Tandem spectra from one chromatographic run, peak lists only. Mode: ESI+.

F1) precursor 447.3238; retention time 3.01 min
**25-100%** 165.033,170.939,201.134,203.109,208.139,234.869,242.932,252.117,282.898,289.005,298.090,309.007,311.120,313.127,318.076,321.135,323.858,340.110,342.135,370.866,386.180,387.069,391.119,391.265,395.899,403.158,405.651,406.168,419.036,423.767,429.129,430.226,444.218,445.124,445.231,445.273

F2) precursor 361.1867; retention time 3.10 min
**25-100%** 133.098,152.893,152.947,158.965,165.061,168.066,175.035,178.064,197.108,200.069,205.110,207.956,215.130,229.090,232.924,236.100,283.022,284.897,288.137,289.134,291.076,296.917,299.026,300.911,305.019,310.134,315.172,316.095,316.120,317.119,321.125,322.224,323.203,329.144,359.174,359.231

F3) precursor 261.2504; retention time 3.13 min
**25-100%** 103.053,105.067,130.163,132.079,133.103,135.082,139.073,155.068,158.953,168.025,170.066,174.156,175.071,179.967,183.134,189.167,190.079,199.007,205.170,206.063,208.122,218.935,220.933,226.818,227.112,231.163,232.126,249.958,259.105,259.127,259.154,259.278

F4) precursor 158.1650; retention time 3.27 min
**25-100%** 97.967,97.994,101.004,102.095,103.094,106.998,111.117,113.961,116.002,116.978,117.936,128.946,134.976,139.059,140.989,143.010,146.014,156.140

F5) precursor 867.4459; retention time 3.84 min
**25-100%** 453.165,454.169
**5-25%** 208.786,226.944,326.998,365.147,394.047,437.190,439.206,450.998,451.256,453.080,455.169,526.942,529.883,536.162,573.150,616.153,631.770,634.935,651.197,685.334,699.776,713.757,715.512,726.760,728.333,729.149,752.343,753.703,772.850,786.783,800.018,804.279,820.761,822.746

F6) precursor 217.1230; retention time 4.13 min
**25-100%** 128.949,140.990,145.119,155.979,160.056,163.984,171.113,171.957,178.947,182.929,189.128,190.021,191.144,191.979,196.951,197.147,198.005,215.087,215.123

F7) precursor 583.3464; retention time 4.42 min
**25-100%** 128.953,161.013,166.046,169.036,198.974,207.940,235.096,243.943,307.118,308.896,341.216,396.798,400.186,403.022,420.210,427.872,435.180,455.685,462.301,477.240,490.237,492.247,493.250,493.887,495.244,518.005,537.053,538.215,538.275,539.939,542.160,549.519,557.224,560.507,564.216,566.279

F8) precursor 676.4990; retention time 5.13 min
**25-100%** 144.078,171.061,174.028,200.951,240.927,271.984,301.871,315.189,325.187,378.894,406.977,427.265,428.279,443.248,449.837,464.819,492.866,496.007,509.238,527.307,540.840,546.240,554.709,566.269,574.805,585.276,585.834,593.090,601.811,613.263,617.255,630.241,643.215,658.234,658.438,659.858

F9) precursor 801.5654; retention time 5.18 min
**25-100%** 163.155,255.051,259.914,310.923,318.924,461.804,520.784,532.841,535.242,646.702,650.248,650.477,686.319,707.212,710.370,714.220,732.560,737.782,744.348,753.201,762.782,798.541,800.019

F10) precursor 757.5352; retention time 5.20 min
**25-100%** 213.225,226.959,230.930,232.836,301.954,313.169,326.912,469.852,494.515,499.297,503.297,544.233,554.861,591.677,627.357,629.218,630.786,639.230,639.748,653.327,668.160,669.009,670.781,671.043,673.324,674.186,676.425,678.834,683.112,686.857,692.464,692.778,693.894,695.719,713.784,753.507

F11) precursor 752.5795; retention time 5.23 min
**25-100%** 121.066,133.085,134.090,147.082,161.022,173.038,177.110,233.195,247.200,258.118,277.214,284.004,288.907,350.883,413.191,515.057,519.733,554.279,563.286,574.677,587.498,588.825,629.198,637.215,648.247,664.771,676.444,677.451,682.546,687.249,693.291,695.452,711.039,731.748,736.525,749.308

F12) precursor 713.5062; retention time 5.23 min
**25-100%** 226.957,303.096,313.183,313.282,315.003,324.962,356.906,411.902,486.153,491.234,497.809,526.272,537.229,567.867,575.211,603.761,615.266,635.799,654.290,663.858,709.495

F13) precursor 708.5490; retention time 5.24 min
**25-100%** 116.008,133.984,177.124,233.185,271.149,277.214,278.176,352.910,359.207,462.656,524.274,536.362,540.911,565.749,567.070,582.085,594.187,615.641,616.817,646.743,663.217,678.259,691.456,692.522,706.246

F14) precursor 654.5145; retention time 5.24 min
**25-100%** 250.178,363.263,476.345,477.352
**5-25%** 186.215,222.186,251.177,314.996,327.139,364.267,398.167,404.921,412.100,519.188,593.242
**0-5%** 252.187,262.929,287.917,507.189,515.143,570.250,579.285,624.829,651.712

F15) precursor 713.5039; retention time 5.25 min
**25-100%** 232.934,260.913,274.993,277.218,287.145,287.867,303.131,375.202,375.263,392.305,406.144,432.884,471.870,489.239,515.031,570.241,611.679,613.201,625.899,629.983,638.290,666.137,693.468,708.573,709.264,709.406,709.496,710.504,711.529,711.853

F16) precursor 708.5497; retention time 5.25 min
**25-100%** 121.066,158.964,192.071,209.111,218.924,233.190,234.191,237.147,259.206,353.225,446.275,463.239,464.915,503.129,507.141,593.112,594.363,601.647,606.464,615.223,681.072,691.485

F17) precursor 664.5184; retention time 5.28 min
**25-100%** 102.107,117.088,133.088,158.969,191.102,233.193,234.193,248.164,270.972,274.897,277.216,278.229,288.161,334.930,353.221,370.805,400.872,423.218,424.890,432.061,446.860,468.832,528.850,535.312,576.774,609.796,619.752,645.111,647.442,648.441,661.405,661.482

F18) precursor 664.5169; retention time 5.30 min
**25-100%** 133.086,149.128,200.946,209.109,223.086,233.189,233.214,237.098,259.210,265.167,267.172,270.969,277.215,278.213,320.929,321.260,331.172,359.283,365.795,388.138,397.100,398.175,449.008,491.287,495.256,505.860,551.706,567.393,593.863,608.107,615.909,627.454,647.438,648.152,648.443,649.444

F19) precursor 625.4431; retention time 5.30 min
**25-100%** 153.051,170.093,171.070,216.923,280.871,288.931,347.174,348.187,401.442,424.902,467.304,492.868,518.808,537.276,547.107,598.284,607.307,622.435,623.423

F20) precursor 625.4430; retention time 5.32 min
**25-100%** 156.107,156.943,229.115,244.926,251.140,303.153,376.854,394.792,400.932,404.102,404.922,424.899,442.915,444.949,457.787,472.935,477.798,501.805,509.739,514.724,546.587,555.110,555.724,562.896,584.942,605.412,606.428,621.455,622.439

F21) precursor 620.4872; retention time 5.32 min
**25-100%** 135.123,147.082,149.097,159.114,163.113,165.091,193.123,219.118,233.189,250.941,253.134,258.896,277.213,280.925,307.028,321.254,342.883,350.899,352.904,403.290,466.702,470.864,491.283,491.314,529.872,538.245,557.315,564.719,567.868,575.834,578.070,581.146,603.407,603.768,604.415,614.947

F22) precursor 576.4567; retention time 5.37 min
**25-100%** 119.077,133.086,233.182,278.216,347.248,447.254,501.933,559.381,560.388
**5-25%** 91.049,121.060,157.080,158.084,159.119,190.997,207.133,207.165,234.191,255.265,275.204,277.226,278.179,313.025,314.978,315.176,321.243,345.215,402.874,425.121,448.253,482.768,497.454,517.933,546.199,558.263,561.395

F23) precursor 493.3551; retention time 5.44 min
**25-100%** 115.073,195.122,199.091,213.124,215.031,215.054,216.094,240.930,243.110,288.920,289.015,332.052,343.122,356.910,364.122,365.114,381.181,414.340,436.825,454.916,468.034,469.572,472.340,490.357,491.192

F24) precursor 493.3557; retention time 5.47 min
**25-100%** 111.040,158.958,171.061,171.833,186.081,199.091,201.073,226.947,227.130,230.112,259.116,262.103,288.937,289.919,297.030,327.229,367.185,384.161,385.152,387.981,389.138,401.162,421.209,430.056,442.219,450.935,452.906,456.241,473.326,475.294,478.492,491.264

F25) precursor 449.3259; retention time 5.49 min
**25-100%** 113.132,187.087,229.879,233.094,237.904,255.147,290.102,309.171,309.959,312.912,351.203,365.928,370.877,378.937,388.894,396.809,400.895,401.110,405.802,408.914,419.181,421.904,427.295,436.047,441.240,441.901,447.212,447.281

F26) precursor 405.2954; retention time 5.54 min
**25-100%** 132.987,135.001,171.070,196.096,223.082,307.920,318.367,340.183,343.089,360.883,388.997,394.190,402.259,403.217

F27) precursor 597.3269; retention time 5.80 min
**25-100%** 495.245,496.242,524.239,553.241,568.272,582.245,595.265,595.359
**5-25%** 161.107,222.151,226.950,273.319,347.126,372.793,385.262,451.244,452.242,461.860,483.878,497.258,508.206,509.222,510.214,515.463,521.980,523.238,526.865,554.240,555.253,569.248,570.285,579.246,580.261,583.255,587.811,592.422

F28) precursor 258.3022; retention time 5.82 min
**25-100%** 158.919,160.980,178.170,195.999,217.097,223.000,228.017,234.020,239.144,241.952,245.016,256.263,256.304

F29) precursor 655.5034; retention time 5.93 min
**25-100%** 250.180,363.262,365.263
**5-25%** 165.012,221.117,222.184,226.955,230.116,251.187,265.061,269.204,271.111,364.255,383.172,453.217,460.835,476.346,477.356,496.873,523.186,523.232,558.254,564.255,567.881,570.906,573.709,574.148,596.250,610.837,637.858,653.201,653.390

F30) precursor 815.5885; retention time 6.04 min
**25-100%** 226.951,265.018,292.232,294.946,313.280,339.128,415.269,420.810,429.219,430.894,441.872,567.823,612.923,640.790,681.412,688.844,690.313,699.271,701.878,714.741,720.092,729.402,731.176,733.750,737.923,738.750,740.151,764.035,766.656,777.986,790.927,800.603,805.261,811.554,812.436,812.568

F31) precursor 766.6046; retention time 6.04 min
**25-100%** 133.084,149.088,158.964,165.081,223.146,226.954,247.204,270.969,288.927,291.236,423.303,423.910,448.893,681.937,701.909,739.734,749.499

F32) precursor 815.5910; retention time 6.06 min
**25-100%** 159.085,226.947,258.106,259.175,268.972,283.981,303.149,372.155,412.007,434.856,452.771,479.764,551.295,593.401,599.875,670.883,678.807,701.256,702.794,723.085,726.267,729.815,732.861,737.398,739.935,794.551,798.775,811.575,812.559,813.174,813.556

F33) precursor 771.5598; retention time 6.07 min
**25-100%** 158.969,184.101,226.956,249.182,256.959,262.178,292.235,294.946,366.126,404.193,418.898,429.883,514.840,516.231,553.168,557.252,585.213,636.857,644.043,645.498,661.183,666.258,675.814,677.812,686.397,694.307,694.910,696.873,701.767,715.347,725.039,732.441,741.765,767.529,768.536

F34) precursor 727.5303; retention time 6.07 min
**25-100%** 226.946,262.108,315.191,318.865,335.262,363.925,463.257,470.806,508.292,535.366,599.256,611.780,622.264,642.771,648.970,652.793,672.002,674.338,723.501,724.439,724.514

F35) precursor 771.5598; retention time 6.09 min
**25-100%** 114.067,226.949,250.185,265.971,291.229,332.956,344.155,362.922,378.098,552.214,573.404,589.414,611.249,634.174,660.835,665.211,677.854,685.374,688.286,691.704,703.392,710.746,714.752,723.770,728.424,729.913,734.036,753.032,754.692,767.539,767.604,768.130,768.188,768.343,768.536,769.538

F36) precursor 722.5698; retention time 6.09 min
**25-100%** 133.085,149.100,159.133,165.097,200.096,247.203,261.235,280.905,291.231,293.973,301.136,347.159,372.900,439.057,458.906,525.186,525.263,535.114,561.167,574.138,585.883,586.813,593.687,646.257,648.312,672.725,673.256,683.799,705.481,706.456,719.298,720.287

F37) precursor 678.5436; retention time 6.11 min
**25-100%** 160.968,166.934,195.134,211.151,226.951,247.201,247.235,264.189,291.222,315.176,324.901,371.165,455.298,457.862,472.920,540.835,592.756,596.157,597.307,613.771,635.005,644.512,650.791,661.449,662.465,662.508,663.261

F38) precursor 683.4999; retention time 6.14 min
**25-100%** 107.968,160.085,201.102,227.945,240.910,244.130,300.080,399.188,414.875,433.902,477.218,481.269,486.881,510.780,510.870,527.774,530.878,536.154,538.220,539.212,557.280,575.244,597.324,607.383,621.688,653.805,657.835,659.102,665.759,672.218,679.559,680.496,680.747,681.412,681.469,681.524

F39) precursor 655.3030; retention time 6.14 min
**25-100%** 509.217,510.217,568.231,569.232
**5-25%** 158.964,250.178,301.143,363.269,388.208,416.864,438.161,458.978,477.209,477.335,481.269,487.206,491.361,495.919,511.216,519.198,522.175,537.212,541.215,566.217,574.185,581.200,582.188,583.203,583.371,584.948,596.225,600.352,608.723,612.002,653.230,653.337

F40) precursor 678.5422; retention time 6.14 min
**25-100%** 133.084,148.081,150.095,165.086,194.129,199.087,215.084,216.924,220.939,222.970,248.209,273.168,357.091,361.189,371.165,371.836,384.856,459.904,551.237,556.810,573.398,597.328,613.903,615.828,640.966,651.797,661.461,662.450

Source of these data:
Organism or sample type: Cyanobacteria
MS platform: maXis
Preparation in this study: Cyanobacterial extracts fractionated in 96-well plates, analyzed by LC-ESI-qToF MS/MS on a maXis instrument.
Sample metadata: method: LC-ESI-qToF MS/MS, maXis
Data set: Cyanobacteria
